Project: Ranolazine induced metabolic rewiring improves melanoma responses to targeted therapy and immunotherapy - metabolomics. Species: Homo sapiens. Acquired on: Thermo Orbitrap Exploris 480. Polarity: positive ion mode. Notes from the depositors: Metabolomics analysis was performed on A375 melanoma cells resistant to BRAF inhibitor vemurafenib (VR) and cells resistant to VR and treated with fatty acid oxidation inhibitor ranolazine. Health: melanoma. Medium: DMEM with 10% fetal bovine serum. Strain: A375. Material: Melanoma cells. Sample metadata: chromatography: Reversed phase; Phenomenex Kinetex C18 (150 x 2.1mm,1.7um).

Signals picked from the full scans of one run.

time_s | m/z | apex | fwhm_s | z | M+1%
142 | 180.124 | 8.4e4 | 3 | - | -
142 | 142.134 | 8.4e4 | 7 | - | -
142 | 130.134 | 5.8e4 | 4 | - | -
142 | 313.237 | 4.7e4 | 1 | - | -
142 | 128.118 | 8.8e5 | 2 | 1 | 7
142 | 126.103 | 7.5e5 | 1 | 1 | 6
142 | 112.087 | 6.9e5 | 3 | - | -
142 | 123.079 | 4.3e5 | 4 | - | -
142 | 138.103 | 2.6e5 | 5 | - | -
142 | 136.087 | 1.7e5 | 3 | - | -
142 | 72.081 | 1.5e5 | 6 | - | -
142 | 181.145 | 1.0e5 | 5 | - | -
142 | 196.156 | 7.2e4 | 5 | - | -
142 | 166.134 | 6.5e4 | 12 | - | -
142 | 162.104 | 5.5e4 | 1 | - | -
142 | 86.097 | 4.6e4 | 12 | - | -
142 | 127.123 | 4.4e4 | 4 | - | -
143 | 365.136 | 1.4e5 | 2 | - | -
143 | 163.075 | 7.8e4 | 2 | - | -
143 | 343.154 | 5.7e4 | 2 | - | -
143 | 344.215 | 5.0e4 | 10 | - | -
143 | 748.542 | 4.7e4 | 1 | - | -
143 | 619.361 | 6.1e4 | 5 | - | -
143 | 676.421 | 5.9e4 | 8 | 1 | 51
143 | 355.284 | 7.6e5 | 2 | 1 | 22
143 | 282.676 | 1.5e5 | 3 | - | -
143 | 262.665 | 1.5e5 | 3 | - | -
143 | 99.014 | 1.2e5 | 3 | - | -
143 | 704.516 | 8.1e4 | 1 | - | -
143 | 155.993 | 5.7e4 | 6 | - | -
143 | 666.552 | 5.8e4 | 2 | - | -
143 | 773.529 | 4.9e4 | 4 | - | -
144 | 421.233 | 6.5e5 | 1 | 1 | 17
144 | 530.288 | 3.2e5 | 2 | 1 | 24
144 | 660.490 | 1.6e5 | 2 | - | -
144 | 306.264 | 1.0e5 | 1 | - | -
144 | 600.926 | 8.5e4 | 4 | 2 | 68
144 | 383.204 | 8.0e4 | 2 | - | -
144 | 339.289 | 6.3e4 | 3 | - | -
144 | 299.258 | 5.9e4 | 5 | - | -
144 | 414.306 | 5.5e4 | 2 | - | -
144 | 327.253 | 5.0e4 | 1 | - | -
144 | 431.179 | 4.6e4 | 3 | - | -
144 | 262.163 | 6.2e5 | 3 | - | -
144 | 616.463 | 2.9e5 | 1 | 1 | 39
144 | 84.510 | 2.5e5 | 3 | - | -
144 | 227.409 | 1.4e5 | 5 | - | -
144 | 300.290 | 1.1e5 | 4 | - | -
144 | 112.520 | 7.9e4 | 2 | - | -
144 | 140.996 | 6.1e4 | 20 | - | -
144 | 283.178 | 5.8e4 | 3 | - | -
144 | 206.140 | 5.0e4 | 9 | - | -
144 | 572.437 | 2.9e5 | 2 | 1 | 28
144 | 153.113 | 2.6e5 | 2 | - | -
144 | 155.129 | 1.6e5 | 2 | - | -
144 | 167.129 | 1.5e5 | 2 | - | -
144 | 194.140 | 1.0e5 | 5 | - | -
144 | 577.392 | 5.8e4 | 2 | - | -
144 | 444.332 | 5.4e4 | 1 | - | -
144 | 180.096 | 4.8e4 | 7 | - | -
144 | 87.092 | 8.3e5 | 2 | - | -
144 | 112.087 | 4.3e5 | 2 | - | -
144 | 101.035 | 2.2e5 | 2 | - | -
144 | 151.098 | 1.8e5 | 3 | - | -
144 | 110.018 | 5.6e4 | 2 | - | -
145 | 128.118 | 5.8e5 | 2 | - | -
145 | 533.366 | 8.9e4 | 1 | - | -
145 | 528.411 | 5.0e5 | 1 | 1 | 30
145 | 411.251 | 6.3e4 | 4 | - | -
145 | 484.385 | 7.0e5 | 2 | 1 | 25
145 | 149.023 | 5.3e5 | 1 | 1 | 7
145 | 373.295 | 4.9e5 | 3 | 1 | 25
145 | 139.988 | 1.8e5 | 34 | - | -
145 | 489.340 | 1.4e5 | 1 | - | -
145 | 205.086 | 1.2e5 | 2 | - | -
145 | 175.098 | 9.7e4 | 9 | - | -
145 | 359.069 | 4.5e4 | 1 | - | -
146 | 440.358 | 7.2e5 | 2 | 1 | 22
146 | 445.314 | 1.9e5 | 2 | 1 | 18
146 | 208.069 | 1.2e5 | 1 | - | -
146 | 787.038 | 4.2e4 | 11 | - | -
146 | 396.332 | 8.6e5 | 2 | 1 | 20
146 | 401.287 | 4.2e5 | 1 | 1 | 19
146 | 179.093 | 2.9e5 | 8 | - | -
146 | 311.179 | 6.4e4 | 4 | - | -
146 | 379.306 | 6.3e4 | 2 | - | -
146 | 502.348 | 6.0e4 | 1 | - | -
146 | 269.248 | 4.8e4 | 2 | - | -
146 | 352.306 | 6.8e5 | 1 | 1 | 20
146 | 357.261 | 3.4e5 | 1 | 1 | 16
146 | 335.279 | 2.6e5 | 1 | 1 | 26
146 | 480.335 | 7.8e4 | 2 | 2 | 40
147 | 390.322 | 7.2e5 | 3 | 1 | 22
147 | 308.280 | 4.6e5 | 2 | 1 | 17
147 | 291.253 | 3.5e5 | 1 | 1 | 13
147 | 313.235 | 3.4e5 | 2 | 1 | 14
147 | 90.008 | 1.8e5 | 5 | - | -
147 | 234.624 | 1.5e5 | 3 | - | -
147 | 204.124 | 4.9e4 | 4 | - | -
147 | 99.014 | 9.9e4 | 2 | - | -
147 | 556.303 | 1.1e5 | 2 | - | -
147 | 774.031 | 4.2e4 | 10 | - | -
148 | 163.098 | 4.3e5 | 4 | - | -
148 | 122.071 | 2.7e5 | 5 | - | -
148 | 149.082 | 1.7e5 | 4 | - | -
148 | 107.061 | 1.1e5 | 5 | - | -
148 | 177.113 | 1.1e5 | 2 | - | -
148 | 200.093 | 7.3e4 | 2 | - | -
148 | 108.056 | 5.1e4 | 6 | - | -
148 | 134.071 | 4.9e4 | 4 | - | -
148 | 700.572 | 1.9e5 | 5 | - | -
148 | 766.535 | 8.5e4 | 2 | - | -
148 | 722.505 | 7.7e4 | 2 | - | -
149 | 126.103 | 4.5e5 | 3 | 1 | 9
149 | 427.267 | 8.1e4 | 2 | - | -
149 | 722.554 | 7.3e4 | 7 | - | -
150 | 315.174 | 1.6e5 | 2 | 1 | 34
150 | 125.071 | 1.6e5 | 6 | - | -
150 | 678.479 | 8.9e4 | 2 | - | -
150 | 156.150 | 4.6e4 | 8 | - | -
150 | 101.071 | 3.1e5 | 7 | - | -
150 | 131.082 | 1.2e5 | 5 | - | -
150 | 634.453 | 1.1e5 | 2 | 1 | 32
150 | 71.060 | 5.2e4 | 7 | - | -
150 | 128.118 | 7.9e5 | 3 | 1 | 7
150 | 126.103 | 6.0e5 | 1 | - | -
150 | 111.092 | 5.1e5 | 4 | 1 | 7
150 | 97.076 | 4.9e5 | 4 | - | -
150 | 138.103 | 2.1e5 | 4 | - | -
150 | 70.065 | 2.1e5 | 4 | - | -
150 | 114.103 | 1.4e5 | 4 | - | -
150 | 123.079 | 5.2e5 | 5 | - | -
150 | 95.061 | 2.8e5 | 5 | - | -
150 | 96.068 | 2.0e5 | 2 | - | -
150 | 96.056 | 1.4e5 | 5 | - | -
150 | 120.056 | 1.0e5 | 2 | - | -
150 | 148.087 | 1.0e5 | 5 | - | -
150 | 138.066 | 9.7e4 | 5 | - | -
150 | 135.079 | 9.4e4 | 3 | - | -
151 | 184.986 | 5.9e5 | 18 | - | -
151 | 84.510 | 2.4e5 | 14 | - | -
151 | 590.427 | 1.3e5 | 2 | 1 | 37
151 | 183.988 | 1.1e5 | 20 | - | -
151 | 701.576 | 9.7e4 | 6 | - | -
151 | 441.189 | 4.5e4 | 2 | - | -
151 | 112.087 | 4.0e5 | 4 | - | -
151 | 136.087 | 2.0e5 | 5 | - | -
151 | 402.358 | 1.8e5 | 10 | 1 | 21
151 | 546.400 | 1.3e5 | 2 | - | -
151 | 141.983 | 7.9e4 | 26 | - | -
151 | 408.293 | 6.3e4 | 10 | - | -
151 | 586.453 | 4.9e4 | 3 | - | -
151 | 139.123 | 4.8e4 | 4 | - | -
151 | 785.085 | 4.2e4 | 2 | - | -
151 | 637.494 | 2.9e5 | 2 | 1 | 39
151 | 152.118 | 1.4e5 | 9 | - | -
151 | 502.374 | 1.3e5 | 2 | 1 | 21
151 | 72.081 | 1.2e5 | 6 | - | -
151 | 659.476 | 1.0e5 | 2 | 1 | 42
151 | 502.317 | 1.4e5 | 2 | 1 | 29
151 | 458.348 | 1.4e5 | 2 | - | -
151 | 227.410 | 1.1e5 | 5 | - | -
151 | 419.277 | 6.4e4 | 2 | - | -
151 | 542.427 | 4.8e4 | 3 | - | -
151 | 507.329 | 4.6e4 | 2 | - | -
152 | 564.332 | 8.1e4 | 2 | 1 | 42
152 | 507.272 | 6.7e4 | 1 | - | -
152 | 485.290 | 6.4e4 | 2 | - | -
152 | 463.303 | 5.5e4 | 3 | - | -
152 | 370.295 | 7.2e4 | 2 | - | -
152 | 570.421 | 5.2e4 | 1 | - | -
152 | 190.135 | 4.4e4 | 1 | - | -
152 | 414.321 | 1.2e5 | 2 | 1 | 33
152 | 498.400 | 8.3e4 | 4 | - | -
153 | 146.980 | 5.5e5 | 3 | - | -
153 | 186.981 | 2.1e5 | 33 | - | -
153 | 454.374 | 1.1e5 | 4 | - | -
153 | 526.395 | 7.5e4 | 1 | - | -
153 | 410.348 | 1.7e5 | 2 | 1 | 27
153 | 371.277 | 1.1e5 | 2 | - | -
153 | 415.303 | 9.2e4 | 2 | - | -
153 | 769.053 | 5.5e4 | 3 | - | -
153 | 112.520 | 5.5e4 | 3 | - | -
153 | 366.321 | 2.0e5 | 2 | 1 | 15
153 | 349.295 | 5.7e4 | 2 | - | -
154 | 482.369 | 8.0e4 | 2 | - | -
154 | 322.295 | 1.3e5 | 2 | - | -
154 | 327.251 | 1.2e5 | 2 | - | -
154 | 305.269 | 1.1e5 | 2 | - | -
154 | 856.583 | 5.5e4 | 4 | - | -
154 | 778.537 | 5.3e4 | 3 | - | -
154 | 463.131 | 4.5e4 | 1 | - | -
154 | 425.215 | 8.3e5 | 3 | 1 | 19
154 | 330.213 | 6.6e5 | 2 | 2 | 33
154 | 188.000 | 5.1e5 | 2 | - | -
154 | 558.879 | 2.2e5 | 2 | 2 | 59
154 | 728.521 | 1.8e5 | 4 | - | -
154 | 211.206 | 1.8e5 | 2 | - | -
154 | 350.726 | 1.7e5 | 2 | 2 | 46
154 | 169.145 | 1.2e5 | 3 | - | -
154 | 544.863 | 9.0e4 | 2 | - | -
154 | 790.574 | 6.9e4 | 5 | - | -
154 | 557.871 | 6.4e4 | 2 | 2 | 84
154 | 742.537 | 6.1e4 | 2 | - | -
154 | 710.002 | 5.5e4 | 2 | 2 | 85
154 | 240.630 | 3.7e5 | 2 | 2 | 28
154 | 303.253 | 3.4e5 | 2 | 1 | 16
154 | 285.242 | 2.2e5 | 2 | 1 | 23
154 | 221.116 | 1.2e5 | 2 | - | -
154 | 241.630 | 9.8e4 | 2 | - | -
154 | 381.131 | 9.0e4 | 2 | - | -
154 | 219.119 | 6.9e4 | 2 | - | -
155 | 438.342 | 9.3e4 | 2 | - | -
155 | 571.887 | 8.2e4 | 2 | 2 | 89
155 | 685.436 | 6.4e4 | 2 | - | -
155 | 507.272 | 5.8e4 | 2 | - | -
155 | 222.114 | 5.0e4 | 2 | - | -
155 | 163.098 | 5.9e5 | 3 | - | -
155 | 122.071 | 3.0e5 | 2 | - | -
155 | 151.098 | 1.7e5 | 3 | - | -
155 | 100.063 | 1.5e5 | 3 | - | -
155 | 199.603 | 6.9e4 | 2 | - | -
155 | 188.093 | 6.5e4 | 2 | - | -
155 | 545.365 | 5.2e4 | 3 | - | -
155 | 147.067 | 5.0e4 | 2 | - | -
155 | 463.343 | 4.5e4 | 1 | - | -
155 | 162.090 | 4.4e4 | 3 | - | -
155 | 164.118 | 4.4e4 | 3 | - | -
155 | 128.118 | 4.0e5 | 2 | - | -
155 | 96.068 | 2.0e5 | 2 | - | -
155 | 100.039 | 1.4e5 | 1 | - | -
155 | 423.308 | 8.2e4 | 3 | - | -
155 | 333.335 | 4.9e4 | 16 | - | -
156 | 399.272 | 4.6e4 | 1 | - | -
156 | 394.316 | 1.1e5 | 2 | - | -
156 | 145.986 | 6.2e4 | 40 | - | -
156 | 801.553 | 4.3e4 | 4 | - | -
156 | 123.079 | 7.0e5 | 1 | - | -
156 | 95.061 | 3.2e5 | 2 | - | -
156 | 101.035 | 1.9e5 | 2 | - | -
156 | 107.061 | 1.7e5 | 3 | - | -
156 | 115.050 | 9.7e4 | 3 | - | -
156 | 378.321 | 3.6e5 | 2 | 1 | 24
157 | 69.045 | 2.1e5 | 43 | - | -
157 | 112.520 | 5.2e4 | 3 | - | -
157 | 146.980 | 6.8e5 | 2 | 1 | 4
157 | 184.986 | 4.9e5 | 9 | - | -
157 | 112.112 | 2.5e5 | 22 | - | -
157 | 90.009 | 2.2e5 | 7 | - | -
157 | 132.035 | 4.3e4 | 9 | - | -
157 | 557.446 | 1.4e5 | 2 | - | -
157 | 350.290 | 9.4e4 | 1 | - | -
157 | 421.265 | 6.0e4 | 12 | - | -
157 | 355.245 | 5.0e4 | 1 | - | -
157 | 512.416 | 7.7e5 | 3 | 1 | 31
157 | 202.135 | 7.9e4 | 1 | - | -
157 | 143.959 | 5.0e4 | 34 | - | -
158 | 163.098 | 4.8e5 | 5 | - | -
158 | 110.071 | 3.4e5 | 2 | - | -
158 | 179.093 | 3.1e5 | 1 | - | -
158 | 332.331 | 1.7e5 | 14 | - | -
158 | 149.082 | 1.5e5 | 2 | - | -
158 | 688.521 | 1.0e5 | 2 | - | -
158 | 128.118 | 8.5e5 | 2 | - | -
158 | 126.103 | 5.9e5 | 2 | - | -
158 | 112.087 | 4.8e5 | 2 | - | -
158 | 113.107 | 3.2e5 | 2 | - | -
158 | 99.092 | 2.8e5 | 2 | - | -
158 | 138.103 | 2.2e5 | 2 | - | -
158 | 140.118 | 1.7e5 | 2 | - | -
158 | 114.103 | 1.6e5 | 2 | - | -
158 | 125.107 | 1.6e5 | 5 | - | -
158 | 517.371 | 1.4e5 | 2 | 1 | 33
158 | 101.107 | 1.3e5 | 2 | - | -
158 | 154.134 | 1.1e5 | 3 | - | -
158 | 139.123 | 6.5e4 | 4 | - | -
158 | 139.098 | 6.0e4 | 2 | - | -
158 | 73.076 | 5.8e4 | 2 | - | -
158 | 129.102 | 5.4e4 | 5 | - | -
158 | 470.396 | 5.3e4 | 4 | - | -
158 | 86.097 | 5.1e4 | 9 | - | -
158 | 206.140 | 5.0e4 | 8 | - | -
158 | 115.123 | 7.4e4 | 9 | - | -
158 | 67.042 | 6.2e4 | 28 | - | -
158 | 112.018 | 5.3e5 | 5 | - | -
158 | 407.279 | 9.3e4 | 2 | - | -
158 | 110.018 | 5.1e4 | 5 | - | -
159 | 123.079 | 6.1e5 | 2 | - | -
159 | 111.092 | 5.5e5 | 2 | - | -
159 | 97.076 | 4.9e5 | 2 | - | -
159 | 473.345 | 2.9e5 | 3 | 1 | 29
159 | 407.756 | 2.4e5 | 13 | - | -
159 | 644.495 | 1.8e5 | 2 | 1 | 29
159 | 72.081 | 1.3e5 | 3 | - | -
159 | 129.122 | 6.7e4 | 5 | - | -
159 | 156.150 | 6.2e4 | 5 | - | -
159 | 88.095 | 4.6e4 | 1 | - | -
159 | 429.319 | 7.8e5 | 2 | 1 | 27
159 | 146.980 | 5.8e5 | 2 | - | -
159 | 600.468 | 3.2e5 | 2 | 1 | 33
159 | 363.311 | 2.2e5 | 3 | 1 | 23
159 | 70.065 | 1.7e5 | 2 | - | -
159 | 227.408 | 1.2e5 | 6 | - | -
159 | 605.424 | 7.2e4 | 2 | - | -
159 | 407.337 | 6.0e4 | 2 | - | -
159 | 385.293 | 4.1e5 | 3 | - | -
159 | 428.373 | 9.3e4 | 11 | - | -
160 | 556.442 | 3.8e5 | 2 | 1 | 30
160 | 561.398 | 6.5e4 | 2 | - | -
160 | 383.204 | 5.9e4 | 7 | - | -
160 | 427.246 | 8.4e4 | 2 | - | -
160 | 422.290 | 5.4e4 | 1 | - | -
160 | 87.092 | 8.3e5 | 1 | 1 | 4
160 | 155.129 | 1.9e5 | 4 | - | -
160 | 167.129 | 1.8e5 | 4 | - | -
160 | 394.242 | 4.7e4 | 13 | - | -
161 | 111.092 | 5.6e5 | 1 | - | -
161 | 122.071 | 3.0e5 | 4 | - | -
161 | 408.258 | 1.4e5 | 12 | 2 | 27
161 | 121.064 | 7.8e4 | 6 | - | -
161 | 108.056 | 5.2e4 | 2 | - | -
161 | 134.071 | 4.6e4 | 2 | - | -
161 | 171.160 | 4.4e4 | 8 | - | -
161 | 193.145 | 4.3e4 | 4 | - | -
161 | 146.980 | 6.0e5 | 2 | - | -
161 | 90.507 | 1.8e5 | 14 | - | -
161 | 103.956 | 4.3e4 | 13 | - | -
161 | 161.082 | 1.7e5 | 3 | - | -
161 | 200.093 | 8.1e4 | 2 | - | -
161 | 79.029 | 7.1e4 | 21 | - | -
161 | 111.519 | 5.2e4 | 12 | - | -
161 | 136.087 | 2.8e5 | 3 | - | -
161 | 135.079 | 1.3e5 | 3 | - | -
161 | 120.056 | 1.0e5 | 4 | - | -
161 | 175.098 | 9.9e4 | 4 | - | -
161 | 393.740 | 9.7e4 | 11 | - | -
161 | 137.082 | 8.1e4 | 3 | - | -
161 | 150.128 | 4.9e4 | 16 | - | -
161 | 188.093 | 4.3e4 | 2 | - | -
161 | 788.046 | 4.2e4 | 4 | - | -
162 | 128.118 | 6.5e5 | 1 | - | -
162 | 74.096 | 3.3e5 | 49 | - | -
162 | 101.035 | 1.5e5 | 3 | - | -
162 | 406.748 | 9.4e4 | 11 | - | -
162 | 386.296 | 8.4e4 | 2 | - | -
162 | 112.520 | 5.1e4 | 4 | - | -
162 | 419.756 | 4.4e4 | 13 | - | -
162 | 154.990 | 7.9e5 | 15 | - | -
162 | 227.410 | 1.1e5 | 4 | - | -
162 | 400.748 | 5.2e4 | 11 | - | -
162 | 399.740 | 4.8e4 | 8 | - | -
162 | 336.326 | 8.6e5 | 2 | 1 | 22
162 | 336.311 | 3.3e5 | 2 | 1 | 23
162 | 341.266 | 3.0e5 | 2 | 1 | 19
162 | 376.319 | 2.7e5 | 2 | 1 | 21
162 | 96.056 | 9.8e4 | 3 | - | -
162 | 429.261 | 5.2e4 | 2 | - | -
163 | 227.124 | 1.1e5 | 2 | 2 | 37
163 | 319.284 | 1.7e5 | 2 | - | -
163 | 226.012 | 5.2e4 | 19 | - | -
163 | 247.637 | 5.0e4 | 2 | - | -
163 | 112.018 | 4.9e5 | 6 | - | -
163 | 184.986 | 4.7e5 | 9 | - | -
163 | 247.167 | 3.2e5 | 17 | - | -
163 | 427.303 | 2.7e5 | 1 | 1 | 23
163 | 478.322 | 1.5e5 | 10 | - | -
163 | 420.764 | 1.3e5 | 11 | - | -
163 | 239.664 | 7.3e4 | 4 | - | -
163 | 229.141 | 6.5e4 | 12 | - | -
163 | 482.275 | 5.8e4 | 3 | - | -
163 | 422.348 | 5.7e4 | 2 | - | -
163 | 387.311 | 5.4e4 | 2 | - | -
163 | 217.105 | 1.1e5 | 31 | - | -
164 | 102.128 | 1.9e5 | 21 | - | -
164 | 213.142 | 4.6e4 | 36 | - | -
164 | 88.112 | 7.2e4 | 18 | - | -
164 | 297.242 | 5.2e4 | 8 | - | -
164 | 90.008 | 1.0e5 | 2 | - | -
164 | 141.102 | 5.3e4 | 42 | - | -
164 | 374.303 | 5.3e4 | 1 | - | -
165 | 352.321 | 9.2e4 | 2 | - | -
165 | 850.555 | 4.7e4 | 18 | - | -
165 | 427.246 | 4.5e4 | 2 | - | -
165 | 536.166 | 7.7e4 | 13 | - | -
165 | 771.070 | 6.0e4 | 19 | - | -
165 | 110.071 | 6.5e5 | 1 | - | -
165 | 101.071 | 4.9e5 | 1 | - | -
165 | 153.113 | 4.7e5 | 1 | 1 | 7
165 | 98.071 | 2.7e5 | 2 | - | -
165 | 151.098 | 2.2e5 | 1 | - | -
165 | 165.113 | 2.0e5 | 4 | - | -
165 | 161.082 | 1.9e5 | 4 | - | -
165 | 101.035 | 1.8e5 | 2 | - | -
165 | 149.082 | 1.8e5 | 2 | - | -
165 | 131.082 | 1.8e5 | 1 | - | -
165 | 107.061 | 1.7e5 | 2 | - | -
165 | 125.071 | 1.4e5 | 3 | - | -
165 | 129.066 | 1.2e5 | 1 | - | -
165 | 150.103 | 1.2e5 | 1 | - | -
165 | 115.050 | 1.1e5 | 3 | - | -
